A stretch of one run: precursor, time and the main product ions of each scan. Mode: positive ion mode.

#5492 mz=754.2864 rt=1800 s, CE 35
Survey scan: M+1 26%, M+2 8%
{"mz": [355.1924,373.1245,388.2501,426.1871,427.2023,444.2952,513.4226,538.3998,545.2229,555.1987,556.2478,573.3217,719.2975,736.2620,737.3060],
 "ab": [41,50,52,78,54,227,66,102,55,229,158,999,114,204,60]}

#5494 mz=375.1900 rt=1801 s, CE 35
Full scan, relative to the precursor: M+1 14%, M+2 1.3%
{"mz": [339.1024,340.1530,357.1467],
 "ab": [79,119,999]}

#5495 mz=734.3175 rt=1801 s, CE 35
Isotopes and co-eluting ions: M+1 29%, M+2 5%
{"mz": [346.0948,358.0783,457.1999,475.2843,504.2623,542.2237,552.3708,560.3781,570.2108,588.2682,716.2896],
 "ab": [50,106,134,155,75,49,152,123,678,999,135]}

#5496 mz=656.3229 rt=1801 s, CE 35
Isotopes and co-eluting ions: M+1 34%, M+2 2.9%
{"mz": [340.2656,411.2426,472.3275,496.2850,506.3711,524.2942,569.3408,638.5080,639.3664],
 "ab": [44,102,237,51,127,999,43,89,186]}

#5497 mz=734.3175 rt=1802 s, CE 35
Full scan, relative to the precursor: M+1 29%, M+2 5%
{"mz": [346.2913,358.1531,457.1765,458.2489,475.2278,476.3068,504.2437,505.2745,552.2382,553.3102,560.2823,561.3629,570.2141,571.2537,588.2729,589.2460,699.4291,716.3414,717.4074],
 "ab": [48,97,148,80,176,70,78,43,105,94,101,58,579,423,999,696,53,97,106]}

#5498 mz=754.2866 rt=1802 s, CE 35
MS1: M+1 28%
{"mz": [388.2318,409.2216,426.2479,427.1859,444.1807,496.4991,513.4158,520.2920,537.3282,538.1642,555.2005,556.1997,569.2524,573.2885,719.3718,736.2797,737.3852],
 "ab": [56,42,72,44,172,43,80,60,41,112,219,177,41,999,56,232,52]}

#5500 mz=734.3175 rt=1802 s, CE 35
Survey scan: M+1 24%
{"mz": [346.2696,358.1236,457.1227,475.2401,504.2716,552.3521,560.2787,570.2253,588.2737,698.3591,716.3370],
 "ab": [57,118,151,155,65,147,125,704,999,50,134]}

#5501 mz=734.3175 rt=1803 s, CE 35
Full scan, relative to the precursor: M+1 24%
{"mz": [346.1856,358.1837,457.1840,458.1646,475.1633,476.2828,504.3215,542.2377,552.2330,553.2684,560.2863,561.4153,570.2386,571.3267,588.2465,589.3277,699.3406,716.3022,717.2620],
 "ab": [65,93,114,42,150,41,75,41,125,82,92,50,636,326,999,434,76,128,112]}

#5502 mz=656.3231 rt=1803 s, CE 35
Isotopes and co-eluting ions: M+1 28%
{"mz": [340.2423,411.2098,472.3247,496.3495,506.3924,524.3357,569.2875,638.6166,639.4080],
 "ab": [66,119,218,80,121,999,43,89,167]}

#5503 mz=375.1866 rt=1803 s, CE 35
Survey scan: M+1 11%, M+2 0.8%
{"mz": [244.0383,339.2602,340.1389,341.0867,357.1703,358.0967],
 "ab": [44,74,146,106,999,933]}

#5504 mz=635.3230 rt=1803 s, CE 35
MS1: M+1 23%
{"mz": [259.9898,261.2150,278.2480,357.1540,391.4280,406.3494,407.3832,467.3130,468.4126,485.3555,486.4469,519.4183,520.3734,571.2963,586.0270,592.2485,601.8002,616.6082,617.3863,618.3766,621.9978,623.5964],
 "ab": [189,190,156,218,158,443,152,231,241,999,719,430,337,518,395,208,318,851,865,577,260,163]}

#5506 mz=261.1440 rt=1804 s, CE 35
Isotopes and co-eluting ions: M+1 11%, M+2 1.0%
{"mz": [243.0766],
 "ab": [999]}

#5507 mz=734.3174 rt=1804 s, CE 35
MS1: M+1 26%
{"mz": [346.1447,358.1298,359.2254,457.1560,458.1081,475.2330,476.2770,504.2366,505.2512,543.2065,552.2286,553.2142,560.2095,561.4382,570.2372,571.3135,588.2841,589.2476,698.4525,699.3346,716.3061,717.3304],
 "ab": [72,138,69,148,85,155,128,73,57,55,131,132,64,83,651,609,999,925,53,80,94,170]}

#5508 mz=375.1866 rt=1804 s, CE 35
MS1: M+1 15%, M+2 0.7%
{"mz": [244.0130,340.0778,341.1473,357.1511,358.1220],
 "ab": [45,143,102,666,999]}

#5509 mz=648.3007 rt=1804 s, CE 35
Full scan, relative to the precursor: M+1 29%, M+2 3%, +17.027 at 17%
{"mz": [431.1252,449.2032,481.2607,499.2559,612.3328,630.3544],
 "ab": [73,999,73,155,107,205]}

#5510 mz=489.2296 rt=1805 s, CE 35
{"mz": [147.9306,229.1508,243.0330,244.0203,246.0980,247.1251,324.0964,342.1549,358.1293,359.1902,444.2553,454.2903,455.4269,471.4753,472.2179],
 "ab": [40,48,67,277,253,198,115,159,182,148,131,51,63,501,999]}

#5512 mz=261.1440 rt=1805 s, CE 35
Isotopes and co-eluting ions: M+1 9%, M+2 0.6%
{"mz": [243.1036],
 "ab": [999]}

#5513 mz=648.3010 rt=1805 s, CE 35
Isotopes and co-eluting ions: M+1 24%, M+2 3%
{"mz": [431.1578,449.2474,481.2251,499.4058,612.3049,630.3231],
 "ab": [63,999,70,121,96,193]}

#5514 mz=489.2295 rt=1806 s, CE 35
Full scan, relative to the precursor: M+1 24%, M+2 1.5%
{"mz": [229.1095,243.0464,244.1488,246.0982,247.1223,323.9917,341.2105,342.1705,358.1519,359.1793,443.3903,444.2128,455.1696,471.4062,472.3538],
 "ab": [72,53,328,223,178,108,40,126,135,109,43,113,48,433,999]}

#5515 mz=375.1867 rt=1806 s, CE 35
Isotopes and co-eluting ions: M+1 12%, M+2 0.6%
{"mz": [339.1519,340.1431,341.1736,357.1699,358.1452],
 "ab": [48,135,93,999,783]}

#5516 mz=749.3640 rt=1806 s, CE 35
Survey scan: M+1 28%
{"mz": [357.2189,375.1398,608.4949,731.7861,740.0506],
 "ab": [184,999,42,85,58]}

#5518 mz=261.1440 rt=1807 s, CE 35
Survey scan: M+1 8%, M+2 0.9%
{"mz": [243.0748],
 "ab": [999]}

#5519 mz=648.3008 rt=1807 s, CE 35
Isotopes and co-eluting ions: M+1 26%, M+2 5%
{"mz": [431.2264,449.2308,481.2363,499.3082,612.2833,630.3032],
 "ab": [52,999,72,141,93,192]}

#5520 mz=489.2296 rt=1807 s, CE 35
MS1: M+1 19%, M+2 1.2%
{"mz": [243.1692,244.0672,246.1221,247.1417,324.2090,342.2167,358.1249,359.1751,444.2150,454.2358,471.2211,472.1784],
 "ab": [49,273,199,138,62,99,132,124,101,44,339,999]}

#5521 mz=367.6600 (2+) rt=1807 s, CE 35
{"mz": [130.0394,146.9888,231.0749,358.6939,457.1963,475.1405,552.2874,560.3671,570.3013,588.2668],
 "ab": [57,184,49,382,47,109,53,54,341,999]}

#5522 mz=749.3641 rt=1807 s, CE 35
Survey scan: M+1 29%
{"mz": [344.8934,356.9453,361.0453,422.1550,465.5008,477.3325,579.5746,584.9473,634.6655,640.9034,647.2823,656.8329,665.9340,681.3694,683.2160,700.1487,713.2368,714.5522,725.7624,727.8989,731.8304,740.5566],
 "ab": [295,188,239,176,205,312,348,330,203,308,239,699,188,244,340,265,520,182,259,384,737,999]}

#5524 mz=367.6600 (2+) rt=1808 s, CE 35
{"mz": [130.0441,146.9547,260.2054,358.6705,457.1301,475.2498,504.2683,552.3294,560.2618,570.2060,588.2739],
 "ab": [75,235,52,446,76,150,40,62,70,412,999]}

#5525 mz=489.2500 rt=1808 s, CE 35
{"mz": [244.0611,246.0847,247.0926,324.1507,342.1292,358.1003,359.1777,444.2886,455.1599,471.4574,472.2410],
 "ab": [296,209,128,58,87,179,117,100,54,495,999]}

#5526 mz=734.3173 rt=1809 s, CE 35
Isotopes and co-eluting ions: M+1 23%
{"mz": [347.1725,359.1811,360.2085,458.1286,459.1447,475.2512,476.2499,477.3152,536.3301,553.3521,554.3734,561.3911,562.4073,570.2310,571.2791,572.2757,588.3009,589.3958,590.2805,700.3465,718.3055,719.3550],
 "ab": [51,55,85,97,156,61,77,165,52,81,156,82,108,125,259,724,251,557,999,70,309,57]}

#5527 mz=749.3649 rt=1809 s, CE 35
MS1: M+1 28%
{"mz": [444.4426,462.2255,550.0581,569.7656,575.4036,618.4979,620.2997,625.5057,628.6323,650.8316,659.6993,675.8185,681.3174,682.9201,685.6561,691.3165,700.4120,713.5269,715.4877,719.3025,730.8958,731.7285],
 "ab": [309,286,270,402,300,250,296,428,226,200,168,771,374,533,345,494,999,230,236,314,206,315]}

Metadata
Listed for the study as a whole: food metagenome, blank sample
Instrument: LTQ-FT (Thermo Fisher Scientific)
Run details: organism: food metagenome; food: Cheeses (processed)
Title: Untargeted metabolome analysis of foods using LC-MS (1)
